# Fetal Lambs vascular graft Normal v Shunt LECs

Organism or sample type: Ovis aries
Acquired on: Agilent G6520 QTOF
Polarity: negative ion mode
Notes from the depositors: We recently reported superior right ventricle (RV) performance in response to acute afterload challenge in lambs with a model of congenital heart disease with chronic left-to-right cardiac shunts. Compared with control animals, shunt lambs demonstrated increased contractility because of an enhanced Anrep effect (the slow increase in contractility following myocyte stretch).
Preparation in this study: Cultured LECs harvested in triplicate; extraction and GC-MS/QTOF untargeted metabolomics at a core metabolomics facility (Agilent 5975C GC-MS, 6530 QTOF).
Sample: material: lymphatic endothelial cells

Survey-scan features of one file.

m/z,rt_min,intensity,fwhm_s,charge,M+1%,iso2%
256.236,30.03,2.0e3,89,-,-,-
192.994,30.03,1.8e3,12,-,-,-
227.201,30.04,1.9e3,66,-,-,-
254.900,30.04,1.7e3,64,-,-,-
193.031,30.06,2.1e3,8,-,-,-
412.835,30.06,1.7e3,34,-,-,-
325.184,30.08,2.5e3,240,-,-,-
192.993,30.34,2.1e3,19,-,-,-
256.234,30.39,1.9e3,6,-,-,-
233.044,30.49,1.8e3,43,-,-,-
235.017,30.56,3.1e3,12,-,-,-
336.898,30.64,2.6e3,115,-,-,-
235.002,30.96,3.4e3,24,-,-,-
235.034,30.96,2.7e3,24,-,-,-
192.993,31.11,2.1e3,32,-,-,-
235.003,31.21,3.2e3,5,-,-,-
282.251,31.29,2.2e3,215,-,-,-
305.217,31.33,1.7e3,69,-,-,-
193.033,31.49,1.8e3,10,-,-,-
474.844,31.53,2.2e3,56,-,-,-
292.891,31.59,1.9e3,78,-,-,-
227.200,31.68,1.9e3,10,-,-,-
193.038,31.71,1.8e3,10,-,-,-
193.033,31.79,1.9e3,22,-,-,-
235.034,31.98,2.6e3,17,-,-,-
192.993,32.04,2.2e3,61,-,-,-
171.139,32.08,2.3e3,11,-,-,-
304.987,32.16,1.7e3,29,-,-,-
233.045,32.18,2.1e3,152,-,-,-
193.034,32.39,2.0e3,9,-,-,-
408.861,32.56,1.7e3,132,-,-,-
410.857,32.61,1.9e3,95,-,-,-
311.169,32.69,2.3e3,36,-,-,-
227.201,32.76,1.9e3,107,-,-,-
235.013,32.79,3.5e3,11,-,-,-
396.861,32.84,1.8e3,14,-,-,-
249.012,32.88,7.9e3,17,-,-,-
192.993,32.89,2.0e3,29,-,-,-
282.251,32.89,2.0e3,111,-,-,-
336.894,32.89,1.8e3,8,-,-,-
227.201,32.99,1.9e3,31,-,-,-
192.994,33.09,2.0e3,8,-,-,-
302.988,33.16,2.4e3,155,-,-,-
249.012,33.24,7.8e3,28,-,-,-
235.003,33.39,3.7e3,25,-,-,-
254.901,33.43,1.8e3,73,-,-,-
235.033,33.73,2.7e3,10,-,-,-
249.012,33.76,8.8e3,18,-,-,-
311.168,33.88,2.3e3,64,-,-,-
235.003,34.03,3.9e3,15,-,-,-
249.014,34.04,7.4e3,4,-,-,-
235.034,34.04,2.6e3,6,-,-,-
408.861,34.09,1.8e3,17,-,-,-
227.201,34.11,1.8e3,78,-,-,-
235.010,34.41,3.9e3,8,-,-,-
235.003,34.53,4.0e3,11,-,-,-
193.034,34.53,1.7e3,6,-,-,-
254.900,34.56,1.7e3,61,-,-,-
235.036,34.63,2.9e3,7,-,-,-
